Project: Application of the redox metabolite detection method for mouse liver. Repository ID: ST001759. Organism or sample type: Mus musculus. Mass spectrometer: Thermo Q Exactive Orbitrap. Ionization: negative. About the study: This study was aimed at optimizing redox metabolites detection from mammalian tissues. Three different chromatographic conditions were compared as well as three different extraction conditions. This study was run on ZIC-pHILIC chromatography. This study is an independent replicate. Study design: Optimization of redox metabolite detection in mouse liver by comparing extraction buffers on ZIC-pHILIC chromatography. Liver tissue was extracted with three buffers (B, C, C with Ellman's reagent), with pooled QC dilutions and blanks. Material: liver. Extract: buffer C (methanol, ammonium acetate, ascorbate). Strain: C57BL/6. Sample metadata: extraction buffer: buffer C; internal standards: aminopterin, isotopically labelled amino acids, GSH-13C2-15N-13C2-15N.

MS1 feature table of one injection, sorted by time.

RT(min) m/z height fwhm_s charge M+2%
7.44 145.014 1.8e5 20 - -
7.44 88.004 1.7e5 44 - -
7.44 267.108 1.0e5 15 - -
7.44 242.041 6.6e4 18 - -
7.44 348.006 2.6e4 11 - -
7.44 451.041 2.2e4 12 - -
7.44 171.030 2.2e4 17 - -
7.46 308.013 3.2e4 18 - -
7.47 96.977 9.3e4 14 - -
7.47 261.061 8.3e4 32 - -
7.47 162.041 5.0e4 27 - -
7.47 93.019 3.0e4 24 - -
7.47 284.065 3.0e4 11 - -
7.47 321.025 2.8e4 12 - -
7.47 330.047 2.6e4 3 - -
7.47 137.987 2.3e4 15 - -
7.47 86.025 2.3e4 18 - -
7.47 159.103 2.2e4 51 - -
7.47 163.040 2.2e4 29 - -
7.47 411.015 2.1e4 21 - -
7.47 258.015 2.0e4 9 - -
7.49 202.049 1.3e5 18 - -
7.49 114.936 3.1e4 30 - -
7.49 351.075 2.7e4 14 - -
7.49 144.030 2.3e4 17 - -
7.52 190.094 1.0e5 18 - -
7.52 475.096 4.0e4 15 - -
7.52 168.078 3.4e4 17 - -
7.52 259.130 2.1e4 9 - -
7.52 133.066 2.1e4 11 - -
7.54 268.050 2.0e4 16 - -
7.54 345.043 6.5e4 21 - -
7.54 151.997 5.2e4 23 - -
7.54 277.145 2.9e4 46 - -
7.54 123.056 2.6e4 26 - -
7.54 212.075 2.5e4 39 - -
7.57 252.935 5.0e4 9 - -
7.57 169.850 3.8e4 12 - -
7.57 187.109 3.6e4 17 - -
7.59 216.099 1.0e5 20 - -
7.59 224.763 3.4e4 11 - -
7.59 167.852 3.3e4 6 - -
7.59 220.936 3.0e4 17 - -
7.59 97.029 2.4e4 26 - -
7.62 80.917 7.2e4 24 - -
7.62 156.943 6.9e4 68 - -
7.62 299.063 5.4e4 17 - -
7.62 160.062 3.3e4 35 - -
7.62 131.071 2.9e4 66 - -
7.62 262.907 2.6e4 10 - -
7.62 221.118 2.5e4 6 - -
7.62 162.093 2.1e4 24 - -
7.62 164.981 2.0e4 12 - -
7.64 78.919 7.2e4 21 - -
7.64 254.933 4.9e4 13 - -
7.64 92.025 2.6e4 14 - -
7.64 175.072 2.5e4 21 - -
7.64 139.077 2.5e4 20 - -
7.64 141.067 2.4e4 18 - -
7.64 259.046 2.3e4 24 - -
7.67 96.977 1.0e5 8 - -
7.67 267.073 6.5e4 3 - -
7.67 306.986 3.3e4 6 - -
7.67 266.151 3.2e4 11 - -
7.67 180.813 2.5e4 17 - -
7.67 211.134 2.5e4 38 - -
7.67 364.992 2.5e4 5 - -
7.67 244.985 2.4e4 6 - -
7.67 180.989 2.3e4 12 - -
7.67 287.052 2.2e4 18 - -
7.67 165.997 2.2e4 33 - -
7.69 416.143 4.1e4 20 - -
7.69 178.815 7.3e4 15 - -
7.69 176.817 4.2e4 17 - -
7.69 125.900 3.8e4 6 - -
7.69 116.035 3.1e4 35 - -
7.69 93.019 3.0e4 14 - -
7.69 94.993 2.9e4 93 - -
7.69 359.024 2.7e4 9 - -
7.69 182.010 2.7e4 47 - -
7.69 213.143 2.6e4 23 - -
7.69 248.002 2.6e4 10 - -
7.69 127.897 2.2e4 8 - -
7.69 142.917 2.0e4 8 - -
7.72 185.007 5.7e4 18 - -
7.72 149.097 4.1e4 160 - -
7.72 249.171 2.7e4 5 - -
7.72 125.061 2.7e4 17 - -
7.72 380.047 2.2e4 18 - -
7.72 145.087 2.1e4 14 - -
7.74 168.082 1.2e5 182 - -
7.74 159.078 4.2e4 8 - -
7.74 271.006 2.9e4 7 - -
7.74 180.926 2.1e4 12 - -
7.74 193.072 2.1e4 9 - -
7.74 376.050 2.0e4 13 - -
7.77 96.977 9.7e4 9 - -
7.77 141.017 2.7e4 24 - -
7.77 341.038 2.4e4 8 - -
7.77 247.994 2.4e4 5 - -
7.80 167.013 5.7e4 12 - -
7.80 246.962 4.1e4 17 - -
7.80 362.987 3.5e4 14 - -
7.80 354.039 2.5e4 12 1 -
7.80 220.083 2.2e4 15 - -
7.80 144.067 2.2e4 23 - -
7.80 125.097 2.1e4 6 - -
7.81 394.965 9.1e4 5 - -
7.82 116.080 2.9e4 84 - -
7.82 96.985 2.6e4 21 - -
7.82 141.019 2.6e4 11 - -
7.82 223.077 2.0e4 5 - -
7.85 349.039 1.8e5 18 - -
7.85 359.048 1.7e5 21 - -
7.85 224.980 1.3e5 15 - -
7.85 168.018 1.2e5 20 - -
7.85 357.032 1.2e5 15 - -
7.85 220.983 1.1e5 18 - -
7.85 165.029 9.8e4 24 - -
7.85 266.998 5.8e4 23 - -
7.85 226.977 5.0e4 12 - -
7.85 356.056 4.9e4 15 - -
7.85 330.131 3.7e4 11 - -
7.85 150.002 3.6e4 188 - -
7.85 373.063 3.1e4 27 - -
7.85 93.019 2.9e4 9 - -
7.85 348.088 2.7e4 12 - -
7.85 265.164 2.6e4 9 - -
7.85 74.962 2.4e4 20 - -
7.85 142.051 2.2e4 17 - -
7.85 410.994 2.2e4 15 - -
7.87 288.145 4.9e4 11 - -
7.87 336.046 4.7e4 8 - -
7.87 124.015 3.0e4 17 - -
7.87 381.031 2.6e4 13 - -
7.87 278.942 2.2e4 7 - -
7.87 165.997 2.1e4 15 - -
7.89 369.099 8.9e4 15 - -
7.90 363.038 5.5e4 11 - -
7.90 377.059 3.8e4 18 - -
7.90 336.062 3.1e4 9 - -
7.90 315.033 3.0e4 8 - -
7.90 298.943 2.9e4 4 - -
7.90 144.976 2.4e4 8 - -
7.91 334.047 1.1e5 9 - -
7.92 306.052 8.5e4 12 - -
7.92 351.074 4.2e4 9 - -
7.92 267.073 3.3e4 3 - -
7.92 269.212 3.3e4 13 - -
7.92 163.031 3.1e4 6 - -
7.92 125.900 3.1e4 17 - -
7.92 109.041 2.4e4 38 - -
7.92 137.036 2.3e4 6 - -
7.94 334.073 2.3e4 11 - -
7.95 337.059 1.7e5 11 - -
7.95 222.098 1.3e5 17 - -
7.95 134.895 1.1e5 17 - -
7.95 344.036 9.6e4 6 - -
7.95 305.081 8.1e4 10 - -
7.95 167.045 6.8e4 17 - -
7.95 830.103 5.5e4 14 - -
7.95 222.980 5.1e4 15 - -
7.95 173.082 4.8e4 30 - -
7.95 220.147 4.0e4 23 - -
7.95 93.019 3.8e4 6 - -
7.95 551.142 3.7e4 4 - -
7.95 350.043 2.8e4 4 - -
7.95 149.010 2.8e4 39 - -
7.95 221.182 2.6e4 6 - -
7.95 198.072 2.6e4 7 - -
7.95 241.094 2.5e4 9 - -
7.95 201.052 2.5e4 12 - -
7.95 205.083 2.4e4 7 - -
7.95 160.098 2.3e4 14 - -
7.95 328.060 2.3e4 9 - -
7.95 123.045 2.3e4 9 - -
7.95 280.207 2.2e4 17 - -
7.97 93.035 1.6e5 59 - -
7.97 117.019 1.6e5 111 - -
7.97 303.058 9.0e4 12 1 -
7.97 196.075 8.1e4 15 - -
7.97 234.697 7.8e4 7 - -
7.97 315.023 6.0e4 12 2 -
7.97 248.700 5.7e4 8 - -
7.97 339.074 4.8e4 10 - -
7.97 381.543 4.4e4 15 2 -
7.97 166.023 3.1e4 83 - -
7.97 223.134 2.6e4 9 - -
7.97 187.022 2.4e4 14 - -
7.97 414.541 2.2e4 9 2 -
8.00 146.082 6.6e4 15 - -
8.00 135.024 4.9e4 9 - -
8.00 325.041 4.3e4 15 - -
8.00 269.014 3.3e4 14 - -
8.00 413.072 2.3e4 8 - -
8.02 195.811 1.7e5 17 - -
8.02 199.805 1.1e5 18 - -
8.02 210.983 1.0e5 30 - -
8.02 278.057 1.0e5 11 1 33
8.02 441.073 7.5e4 12 - -
